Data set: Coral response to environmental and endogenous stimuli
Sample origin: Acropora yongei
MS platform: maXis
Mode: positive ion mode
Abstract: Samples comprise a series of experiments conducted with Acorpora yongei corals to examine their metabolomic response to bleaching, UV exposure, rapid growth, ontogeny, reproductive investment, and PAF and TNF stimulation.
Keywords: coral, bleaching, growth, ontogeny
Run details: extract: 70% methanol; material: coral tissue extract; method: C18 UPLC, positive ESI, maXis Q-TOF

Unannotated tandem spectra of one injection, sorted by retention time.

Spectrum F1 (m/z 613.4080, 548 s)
Medium, 10–50 %	211.056 299.122 597.445
Tall, > 50 %	121.063 151.036 158.967 200.957 226.946 227.098 266.063 280.121 341.237 347.082 355.148 357.180 362.904 372.896 397.256 409.321 419.298 432.283 475.423 480.295 491.362 499.264 518.391 545.395 545.432 546.423 547.358 598.399 611.373 611.440 611.493

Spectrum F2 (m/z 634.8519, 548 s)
Short, ≤ 10 %	163.113 185.062 301.167 429.288 451.293 534.827 547.354
Medium, 10–50 %	139.076 149.127 158.962 161.099 161.129 209.083 210.121 235.170 252.910 255.181 258.038 285.217 294.951 295.115 296.937 360.319 362.932 363.929 371.182 406.251 495.425 513.405 529.451 535.292 552.366 601.358 630.357 632.447
Tall, > 50 %	226.951

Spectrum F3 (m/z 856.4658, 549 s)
Medium, 10–50 %	129.994 141.052 158.964 174.936 200.948 215.123 221.113 226.950 294.931 321.200 333.953 349.195 362.920 367.190 378.944 401.304 417.060 464.868 518.351 518.468 519.325 544.397 587.346 595.429 654.380 655.455 672.502 673.503 690.489 777.536 796.535 799.469 853.561
Tall, > 50 %	184.076 671.487 769.472

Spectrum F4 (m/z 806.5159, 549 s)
Medium, 10–50 %	226.945 243.933 244.833 246.086 286.304 346.270 363.094 391.222 403.268 465.350 469.326 469.923 470.325 602.491 623.505 639.343 746.483 748.462 790.491 802.477
Tall, > 50 %	158.969 184.072 185.085 244.148 262.037 359.217 360.322 394.306 405.185 413.268 438.489 573.857 580.283 735.531 802.714 804.554

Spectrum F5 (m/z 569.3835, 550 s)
Short, ≤ 10 %	227.951 240.851 555.265 556.818
Medium, 10–50 %	90.976 143.042 158.962 220.948 236.139 246.139 262.249 275.154 283.271 289.183 300.887 315.197 369.195 380.270 383.370 393.276 429.268 430.299 479.816 499.344 513.306 561.086 566.075 566.482 566.643 567.340
Tall, > 50 %	226.950

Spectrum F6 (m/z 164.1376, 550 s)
Short, ≤ 10 %	94.064 120.084 121.090 124.080 135.838 146.100 147.110 150.125
Medium, 10–50 %	118.060 119.067 122.097 132.079 136.107 148.110 149.115
Tall, > 50 %	134.096 135.104

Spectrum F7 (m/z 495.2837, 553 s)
Medium, 10–50 %	227.118 349.238 433.805 487.139 488.295
Tall, > 50 %	48.073 107.968 158.964 176.978 184.082 226.947 252.131 273.063 283.115 320.888 341.239 357.140 415.272 425.284 449.290 455.347

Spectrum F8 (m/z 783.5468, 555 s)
Short, ≤ 10 %	145.102 146.983 185.083 194.119 200.948 243.944 284.956 301.132 336.928 350.171 359.328 375.934 379.899 393.355 394.205 408.301 415.292 417.351 440.897 454.379 472.894 556.361 600.517 641.380 657.865 665.518 698.356 723.485 724.487 735.375
Medium, 10–50 %	184.075 394.294 414.265 766.569
Tall, > 50 %	393.299 413.267

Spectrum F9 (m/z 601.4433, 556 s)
Medium, 10–50 %	139.112 213.010 250.121 265.963 289.228 295.093 300.292 311.204 319.185 327.228 329.240 330.245 362.936 407.208 430.908 459.313 489.350 503.379 532.393 535.405 536.423 547.286 594.514 595.616 599.225
Tall, > 50 %	138.097 200.956 226.949 242.941 256.086 318.102 352.914 420.344 537.429 599.430 599.528

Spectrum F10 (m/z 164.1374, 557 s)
Short, ≤ 10 %	121.088 135.014 147.108
Medium, 10–50 %	53.010 103.052 106.063 107.072 117.055 118.070 120.081 122.093 133.092 136.107 148.112 149.120 150.126 162.128
Tall, > 50 %	134.097 135.103

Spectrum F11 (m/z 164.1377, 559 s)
Short, ≤ 10 %	106.905 135.057 145.954
Medium, 10–50 %	91.055 116.969 117.064 120.082 128.962 132.081 135.166 136.107 141.095 146.093 148.112 149.118
Tall, > 50 %	134.095 135.103

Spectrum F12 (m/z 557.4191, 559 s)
Medium, 10–50 %	175.068 175.957 216.926 218.936 226.957 230.930 233.095 247.134 265.960 277.139 302.260 314.269 337.134 383.199 402.834 441.243 459.342 461.371 485.435 487.371 488.290 489.297 512.650 519.409 550.779 553.496 555.450 555.539
Tall, > 50 %	142.943 158.962 200.949 334.191 445.249 490.288 554.376 555.409

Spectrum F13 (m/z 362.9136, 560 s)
Short, ≤ 10 %	90.977 119.081 159.110 213.013 227.949 230.054 232.757 261.123 360.260 360.351
Medium, 10–50 %	125.057 149.023 169.113 226.951 229.083 291.192 361.238 361.298
Tall, > 50 %	158.964

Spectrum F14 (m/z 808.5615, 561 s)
Medium, 10–50 %	157.186 165.010 184.095 226.948 281.923 333.195 336.927 388.135 393.296 396.904 401.943 406.364 430.998 432.917 444.942 518.490 551.311 566.882 595.285 637.956 698.333 721.441 736.512 737.536 738.543 745.456 746.466 747.491 748.504 764.243 786.520 791.596 802.558 804.589 806.570
Tall, > 50 %	184.074

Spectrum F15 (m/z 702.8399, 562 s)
Short, ≤ 10 %	127.075 138.029 178.976 227.949 228.959 231.108 284.170 294.932 305.132 312.261 336.918 393.348 404.317 405.246 406.156 422.369 438.500 443.214 458.238 498.825 555.815 640.477 643.452 655.278 658.507 700.449
Medium, 10–50 %	158.960 171.023 245.076 285.235 362.928 393.297 418.953 430.921 559.349
Tall, > 50 %	226.951

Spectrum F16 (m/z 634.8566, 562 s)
Short, ≤ 10 %	226.892 259.133 289.150 293.894 294.969 299.078 336.921 362.894 368.355 379.197 387.406 396.135 400.337 430.901 430.919 460.849 462.290 496.401 500.457 539.413 570.427 573.392 589.346 617.350 619.032 631.628 632.524
Medium, 10–50 %	110.066 157.103 158.960 159.975 189.056 192.925 200.957 362.923
Tall, > 50 %	226.950

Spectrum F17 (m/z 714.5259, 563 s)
Medium, 10–50 %	96.080 121.101 149.135 158.960 163.112 178.971 187.154 203.059 206.151 226.960 242.925 245.227 250.256 263.254 264.272 272.259 280.169 280.212 280.257 312.258 368.302 376.320 415.348 426.240 442.304 505.485 516.477 517.478 518.479 518.510 531.383 535.484 545.886 645.492
Tall, > 50 %	262.253 534.489

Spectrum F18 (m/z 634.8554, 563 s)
Short, ≤ 10 %	55.083 193.083 216.923 227.955 228.956 249.156 280.886 292.895 294.864 328.926 337.262 341.312 355.310 360.215 361.232 381.165 388.214 408.896 413.262 440.378 448.939 465.522 499.239 519.205 530.374 534.328 539.412 546.393 562.314 589.429
Medium, 10–50 %	158.959 177.057 223.137 294.934 362.929
Tall, > 50 %	226.951

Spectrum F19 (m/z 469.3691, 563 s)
Medium, 10–50 %	121.103 184.914 197.978 198.962 203.144 212.067 218.047 237.113 242.938 245.101 268.863 321.208 365.207 383.882 401.230 407.160 414.339 427.120 431.346 466.149 466.295 467.293 467.341
Tall, > 50 %	187.050 192.060 236.229

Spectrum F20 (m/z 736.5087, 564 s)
Medium, 10–50 %	184.068 200.955 205.092 215.072 216.923 217.120 218.050 218.118 219.054 233.110 301.223 336.934 342.321 377.197 378.895 384.194 396.881 404.922 429.290 488.888 489.910 540.464 541.890 549.332 556.483 595.465 614.408 647.280 689.381 709.131 709.852 733.331 733.552
Tall, > 50 %	226.952 362.924 437.352

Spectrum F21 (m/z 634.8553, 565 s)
Short, ≤ 10 %	430.916 497.276 558.343 631.454
Medium, 10–50 %	161.022 184.068 210.096 227.952 228.960 235.101 241.130 243.133 243.934 244.270 291.263 307.152 358.069 362.924 378.225 391.216 408.285 434.875 451.317 471.942 498.355 499.373 501.412 539.451 545.356 568.400 575.439 591.306 631.910 632.450
Tall, > 50 %	158.963 226.951

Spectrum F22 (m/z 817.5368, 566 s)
Medium, 10–50 %	128.966 185.079 200.952 226.953 255.211 259.935 265.956 310.302 310.930 320.862 328.325 338.062 342.887 365.134 367.073 406.934 412.360 425.197 430.895 435.356 449.221 457.255 465.354 479.294 542.900 625.350 682.505 684.414 685.446 689.537 727.365 758.516 796.549 814.573 815.566
Tall, > 50 %	184.072

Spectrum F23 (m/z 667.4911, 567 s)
Medium, 10–50 %	121.066 130.001 147.077 151.081 174.939 200.952 203.028 226.953 227.096 266.961 310.939 326.911 362.922 386.248 420.875 430.920 461.268 498.932 500.490 512.482 521.497 540.471 544.495 561.507 562.503 613.850 615.676 619.435 634.418 649.520 653.436 664.605
Tall, > 50 %	148.014 542.490 543.495 560.498

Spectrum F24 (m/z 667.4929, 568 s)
Short, ≤ 10 %	399.228 476.889 547.292 558.457 560.387 569.449 575.325 665.457 665.514
Medium, 10–50 %	107.974 143.090 147.082 166.027 225.163 226.953 300.202 326.896 339.081 362.933 387.110 404.938 431.938 502.902 503.518 519.373 540.469 541.478 543.487 558.491 560.499 560.589 561.511 562.527 663.420
Tall, > 50 %	148.013 542.490

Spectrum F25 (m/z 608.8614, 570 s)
Medium, 10–50 %	111.117 124.936 129.996 132.987 170.118 184.069 199.107 201.961 226.952 227.206 231.804 238.112 243.944 270.978 310.932 325.038 329.185 336.927 338.929 347.156 348.299 365.210 374.221 377.303 438.092 439.234 447.864 473.438 479.816 483.328 511.420 534.442 542.352 544.435 558.352
Tall, > 50 %	200.953

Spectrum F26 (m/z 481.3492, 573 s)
Medium, 10–50 %	199.122 315.208 315.901 442.280 474.344 475.116
Tall, > 50 %	184.073 200.960 233.152 235.122 243.937 336.012 343.230 362.954 363.258 410.233 424.327 425.282 439.342 441.305 442.330 476.739 478.523 479.368

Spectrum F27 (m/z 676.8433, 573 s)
Medium, 10–50 %	150.135 157.081 158.967 164.010 226.949 242.934 266.967 268.943 270.982 305.128 336.888 375.258 378.906 381.265 391.211 392.247 404.907 443.364 446.900 465.328 468.377 474.374 476.374 481.304 509.114 518.315 570.412 589.414 611.411 641.469 643.416 645.351 657.991 673.489
Tall, > 50 %	200.952 336.927

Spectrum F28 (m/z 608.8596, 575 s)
Short, ≤ 10 %	173.015 252.874 268.925 337.185 421.177 557.455 573.436 601.634
Medium, 10–50 %	132.982 151.106 167.070 193.125 197.962 201.951 203.068 226.954 239.125 265.974 267.979 270.969 287.182 319.186 336.929 336.980 364.265 378.929 389.337 484.327 519.355 540.853 571.327 589.497 605.389 606.442 607.300
Tall, > 50 %	200.952

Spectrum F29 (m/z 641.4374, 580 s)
Medium, 10–50 %	160.086 191.174 195.110 216.924 243.949 259.142 265.262 280.891 336.939 351.837 362.909 362.938 369.884 400.129 411.822 416.325 425.890 448.866 466.982 484.347 503.377 506.311 514.602 519.503 525.457 546.419 573.396 573.439 573.477 631.377 639.403 639.461
Tall, > 50 %	200.946 502.516 518.484 520.508

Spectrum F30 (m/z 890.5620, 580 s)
Short, ≤ 10 %	158.959 294.932 362.909 451.370 504.342 565.882 608.874 825.653 827.407 887.657
Medium, 10–50 %	144.989 375.219 404.925 419.278 423.212 441.292 511.897 526.309 574.235 620.830 689.483 690.471 764.479 823.456 823.533 824.609 834.618 837.513 842.895 844.596 845.594 888.440 888.523 890.567
Tall, > 50 %	822.596 823.604

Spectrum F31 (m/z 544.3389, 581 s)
Medium, 10–50 %	158.967 194.119 201.954 202.957 243.949 270.968 294.938 309.202 320.872 336.921 362.928 363.918 432.900 475.241 482.283 485.360 499.403 539.283 542.120 542.403 542.468
Tall, > 50 %	159.967 200.950 226.955 279.120 310.933 313.158 469.183

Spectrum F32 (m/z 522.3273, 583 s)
Medium, 10–50 %	120.985 181.077 182.083 226.949 247.042 265.103 268.947 319.135 320.865 336.923 351.255 385.188 388.852 405.349 433.252 434.276 479.250 482.361 513.988 514.435 519.317 519.415 519.448 520.342 520.388 520.447
Tall, > 50 %	252.889 472.914 481.362 519.784

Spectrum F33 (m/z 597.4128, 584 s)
Medium, 10–50 %	107.961 158.963 164.071 176.987 180.133 190.926 195.096 200.952 213.106 216.923 227.957 237.104 253.871 255.939 325.250 325.907 326.893 329.236 345.150 345.209 349.110 377.261 378.910 420.902 430.931 432.192 462.323 472.828 527.407 530.249 560.342 591.720 594.430 595.358 595.413
Tall, > 50 %	226.945

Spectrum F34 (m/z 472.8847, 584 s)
Short, ≤ 10 %	197.983 202.988 267.070 270.971 297.095 301.209 369.176 399.163 414.273 469.156 470.373 471.262
Medium, 10–50 %	135.006 158.970 159.962 226.955 243.946 268.944 336.932 339.164 387.292 389.221 406.223 407.346 471.333
Tall, > 50 %	200.951

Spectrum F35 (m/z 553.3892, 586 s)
Medium, 10–50 %	183.092 202.062 264.922 277.136 296.232 311.288 312.930 315.180 336.921 347.201 384.853 400.178 417.252 422.844 433.166 463.223 464.831 482.349 486.343 487.397 489.301 550.335 550.433 550.632 551.204 551.334 551.624
Tall, > 50 %	158.967 200.944 216.926 226.952 227.210 296.263 485.365 551.367

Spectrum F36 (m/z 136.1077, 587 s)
Short, ≤ 10 %	91.057 92.060 94.059 103.040 107.064 107.844 108.081 116.059 118.059 121.119 123.142 128.870
Medium, 10–50 %	104.052 106.068 120.082 122.093 134.097
Tall, > 50 %	121.089

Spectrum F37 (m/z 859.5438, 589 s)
Medium, 10–50 %	158.965 184.073 200.958 228.951 244.983 263.173 265.970 310.948 311.936 312.973 323.928 362.921 378.923 379.923 384.857 422.084 441.302 446.876 452.815 460.901 472.892 473.258 514.882 520.095 526.276 540.913 557.892 601.410 642.550 645.527 656.406 720.411 834.805 855.430 856.624
Tall, > 50 %	226.949

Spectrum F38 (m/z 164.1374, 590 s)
Short, ≤ 10 %	105.057 107.074 107.091 108.079 117.073 119.056 121.086 132.086 146.099 147.101 148.073 150.119 150.917 151.138 162.124
Medium, 10–50 %	106.065 120.079 136.109 148.113 149.119
Tall, > 50 %	134.097 135.104

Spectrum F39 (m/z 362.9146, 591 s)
Short, ≤ 10 %	159.118 360.321
Medium, 10–50 %	90.981 149.114 158.098 159.166 226.953 240.055 275.162 295.114 304.260 305.205 346.250 361.187 361.249
Tall, > 50 %	158.965

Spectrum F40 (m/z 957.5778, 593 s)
Medium, 10–50 %	200.950 256.018 301.060 310.908 336.942 404.924 410.856 465.254 472.892 533.139 550.828 582.908 583.883 590.379 591.463 605.332 608.892 625.848 702.855 714.522 770.830 822.585 823.603 824.545 838.859 868.853 888.317 890.625 891.635 896.786 916.525 916.585 955.522 955.628
Tall, > 50 %	226.946 889.621
